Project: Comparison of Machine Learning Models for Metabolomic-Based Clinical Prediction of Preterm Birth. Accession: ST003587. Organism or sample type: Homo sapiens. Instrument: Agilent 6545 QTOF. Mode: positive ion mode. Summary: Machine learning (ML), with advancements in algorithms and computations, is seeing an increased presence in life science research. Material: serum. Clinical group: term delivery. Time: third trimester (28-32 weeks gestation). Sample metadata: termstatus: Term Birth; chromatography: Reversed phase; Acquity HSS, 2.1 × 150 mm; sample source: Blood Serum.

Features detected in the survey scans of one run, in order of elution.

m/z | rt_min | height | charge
209.153 | 8.54 | 4.9e3 | 1
231.135 | 8.54 | 2.8e3 | 1
330.299 | 8.54 | 1.6e3 | 1
335.218 | 8.54 | 1.1e3 | -
326.195 | 8.54 | 8.8e2 | -
331.150 | 8.54 | 5.7e3 | 1
213.095 | 8.54 | 3.9e3 | 2
233.608 | 8.54 | 1.5e3 | -
404.262 | 8.54 | 1.1e3 | 1
535.325 | 8.54 | 1.0e3 | 2
425.183 | 8.54 | 9.5e2 | -
176.143 | 8.55 | 6.2e3 | 1
306.203 | 8.55 | 2.3e3 | -
483.255 | 8.55 | 1.7e3 | 1
659.908 | 8.55 | 1.0e3 | 2
284.221 | 8.55 | 9.3e2 | -
305.171 | 8.55 | 1.1e3 | -
121.089 | 8.55 | 9.6e2 | -
281.171 | 8.56 | 2.0e3 | -
637.895 | 8.56 | 1.4e3 | -
456.351 | 8.56 | 1.9e3 | -
513.312 | 8.56 | 1.2e3 | 2
331.223 | 8.56 | 1.0e3 | -
607.364 | 8.56 | 9.2e2 | -
305.207 | 8.56 | 9.1e2 | -
612.902 | 8.56 | 9.1e2 | -
634.915 | 8.56 | 8.7e2 | 2
303.155 | 8.57 | 1.5e3 | -
158.962 | 8.58 | 6.1e3 | -
125.986 | 8.58 | 3.6e3 | -
101.950 | 8.58 | 1.6e3 | -
412.325 | 8.58 | 1.1e3 | -
615.380 | 8.59 | 2.8e3 | -
186.956 | 8.59 | 1.6e3 | -
321.166 | 8.59 | 9.1e2 | -
199.169 | 8.59 | 8.7e2 | -
186.185 | 8.59 | 3.6e3 | 1
415.210 | 8.59 | 2.3e3 | 1
590.889 | 8.60 | 1.2e3 | 2
491.298 | 8.60 | 1.8e3 | 2
207.135 | 8.60 | 1.6e3 | -
453.166 | 8.60 | 1.3e3 | -
593.869 | 8.61 | 2.0e3 | -
323.146 | 8.61 | 1.8e3 | 1
615.882 | 8.61 | 1.8e3 | 2
395.203 | 8.61 | 5.9e3 | 1
563.338 | 8.62 | 1.2e3 | -
347.181 | 8.63 | 3.5e3 | 1
469.286 | 8.63 | 2.3e3 | -
195.583 | 8.63 | 2.2e3 | 2
405.186 | 8.63 | 1.3e3 | 1
118.122 | 8.63 | 1.2e3 | -
355.148 | 8.63 | 9.7e2 | -
277.140 | 8.63 | 2.1e3 | -
332.315 | 8.63 | 1.2e3 | -
315.155 | 8.64 | 3.0e3 | 1
379.207 | 8.64 | 1.4e3 | -
445.198 | 8.64 | 8.6e2 | -
252.122 | 8.65 | 2.3e3 | 1
469.788 | 8.65 | 1.2e3 | -
568.876 | 8.65 | 9.6e2 | 2
273.145 | 8.65 | 5.8e3 | 1
350.986 | 8.65 | 4.0e3 | 1
258.278 | 8.65 | 3.6e3 | 1
571.354 | 8.65 | 3.3e3 | 2
261.145 | 8.65 | 1.4e3 | -
119.086 | 8.65 | 1.0e3 | -
251.163 | 8.66 | 3.6e3 | 1
317.135 | 8.66 | 2.7e3 | 1
329.004 | 8.66 | 1.5e3 | -
135.080 | 8.66 | 1.4e3 | -
98.984 | 8.66 | 1.4e3 | -
523.301 | 8.66 | 1.0e3 | 1
373.254 | 8.66 | 5.6e3 | 1
348.988 | 8.66 | 4.2e3 | -
407.202 | 8.66 | 3.8e3 | 1
289.176 | 8.66 | 2.5e3 | 1
239.125 | 8.66 | 2.0e3 | -
327.007 | 8.66 | 1.5e3 | -
165.572 | 8.66 | 1.2e3 | -
212.200 | 8.67 | 1.5e3 | -
444.795 | 8.67 | 1.1e3 | -
466.808 | 8.67 | 9.8e2 | 2
447.273 | 8.68 | 3.3e3 | -
525.317 | 8.68 | 8.8e2 | -
339.213 | 8.68 | 2.1e3 | 1
519.312 | 8.68 | 1.3e3 | -
345.202 | 8.70 | 2.8e3 | 1
327.155 | 8.70 | 1.5e3 | 1
271.189 | 8.70 | 3.4e3 | 1
184.590 | 8.70 | 3.1e3 | 2
164.077 | 8.70 | 2.7e3 | 2
330.299 | 8.70 | 1.8e3 | 1
371.325 | 8.70 | 1.5e3 | -
373.152 | 8.70 | 1.2e3 | -
241.074 | 8.70 | 1.1e3 | -
538.346 | 8.70 | 8.7e2 | 2
257.174 | 8.71 | 5.0e3 | 1
549.843 | 8.71 | 1.9e3 | 2
546.863 | 8.71 | 9.6e2 | -
200.106 | 8.71 | 5.2e3 | 2
425.260 | 8.71 | 3.5e3 | 2
445.205 | 8.71 | 1.0e3 | -
524.850 | 8.71 | 9.8e2 | -
341.171 | 8.72 | 3.4e3 | 1
422.782 | 8.72 | 1.4e3 | -
527.328 | 8.73 | 3.2e3 | -
447.775 | 8.74 | 1.3e3 | -
186.185 | 8.74 | 9.2e2 | -
503.318 | 8.74 | 8.7e2 | -
475.286 | 8.74 | 1.4e3 | -
221.151 | 8.75 | 5.6e3 | -
783.505 | 8.75 | 1.3e3 | -
329.171 | 8.75 | 8.9e2 | -
363.176 | 8.75 | 3.3e3 | 1
316.187 | 8.75 | 2.8e3 | 1
235.166 | 8.75 | 2.2e3 | 1
527.830 | 8.75 | 1.6e3 | 2
381.736 | 8.76 | 1.6e3 | 2
510.641 | 8.76 | 1.1e3 | 3
403.247 | 8.76 | 4.3e3 | 2
400.769 | 8.76 | 1.3e3 | 2
502.837 | 8.76 | 8.6e2 | -
309.159 | 8.77 | 3.7e3 | 1
495.965 | 8.78 | 1.1e3 | 3
505.316 | 8.79 | 2.7e3 | 2
379.171 | 8.79 | 1.7e3 | -
237.145 | 8.79 | 1.2e3 | -
381.234 | 8.79 | 4.2e3 | -
740.482 | 8.79 | 9.5e2 | -
329.228 | 8.80 | 5.4e3 | 1
494.319 | 8.80 | 9.6e2 | -
468.307 | 8.80 | 2.0e3 | -
459.291 | 8.80 | 9.2e2 | -
739.479 | 8.81 | 3.0e3 | -
490.289 | 8.81 | 1.2e3 | -
407.181 | 8.81 | 1.2e3 | -
313.164 | 8.81 | 8.8e2 | -
412.320 | 8.81 | 3.7e3 | 1
386.252 | 8.81 | 1.9e3 | 1
351.215 | 8.81 | 1.3e3 | 1
295.152 | 8.81 | 9.4e2 | -
690.497 | 8.82 | 1.0e3 | -
331.142 | 8.83 | 1.0e3 | -
453.244 | 8.84 | 6.5e3 | 1
163.585 | 8.84 | 2.3e3 | 2
261.147 | 8.84 | 1.2e3 | -
269.171 | 8.84 | 1.1e3 | -
688.427 | 8.84 | 9.9e2 | 2
235.109 | 8.84 | 9.7e2 | -
431.261 | 8.84 | 2.4e3 | -
483.302 | 8.84 | 2.3e3 | 2
481.291 | 8.84 | 1.3e3 | -
777.393 | 8.85 | 2.6e3 | 1
404.218 | 8.85 | 1.1e3 | -
466.615 | 8.85 | 9.4e2 | -
695.453 | 8.85 | 6.3e3 | 1
172.169 | 8.85 | 3.2e3 | 1
823.377 | 8.85 | 1.5e3 | 1
795.358 | 8.85 | 1.2e3 | 1
432.253 | 8.85 | 1.0e3 | -
160.562 | 8.86 | 2.7e3 | 2
254.100 | 8.86 | 1.6e3 | 2
181.075 | 8.86 | 1.3e3 | -
335.145 | 8.86 | 1.0e3 | -
299.220 | 8.86 | 9.2e2 | -
233.586 | 8.86 | 2.4e3 | 2
586.359 | 8.87 | 1.1e3 | -
652.430 | 8.88 | 2.6e3 | 1
323.146 | 8.89 | 4.4e3 | -
666.414 | 8.89 | 1.4e3 | 2
646.471 | 8.90 | 1.5e3 | -
449.213 | 8.90 | 1.4e3 | -
461.289 | 8.90 | 1.6e3 | 2
564.346 | 8.90 | 1.5e3 | 2
644.902 | 8.90 | 1.2e3 | -
369.226 | 8.91 | 2.7e3 | 1
539.855 | 8.92 | 1.0e3 | -
325.162 | 8.92 | 6.2e3 | 1
335.182 | 8.92 | 2.9e3 | -
644.401 | 8.92 | 1.9e3 | 1
319.187 | 8.92 | 1.0e3 | -
347.181 | 8.92 | 9.0e2 | -
316.187 | 8.93 | 3.5e3 | 1
359.219 | 8.93 | 2.5e3 | 1
345.202 | 8.93 | 2.2e3 | -
602.445 | 8.93 | 2.1e3 | 1
380.254 | 8.93 | 1.1e3 | -
251.198 | 8.93 | 1.0e3 | -
608.404 | 8.93 | 3.2e3 | 1
336.178 | 8.93 | 2.0e3 | -
267.156 | 8.93 | 1.6e3 | 1
542.835 | 8.93 | 1.2e3 | -
501.176 | 8.93 | 1.1e3 | -
423.197 | 8.93 | 9.9e2 | -
285.106 | 8.94 | 3.9e3 | 1
569.328 | 8.94 | 3.3e3 | 1
289.138 | 8.94 | 3.0e3 | 1
483.255 | 8.94 | 1.6e3 | 1
369.127 | 8.94 | 1.3e3 | -
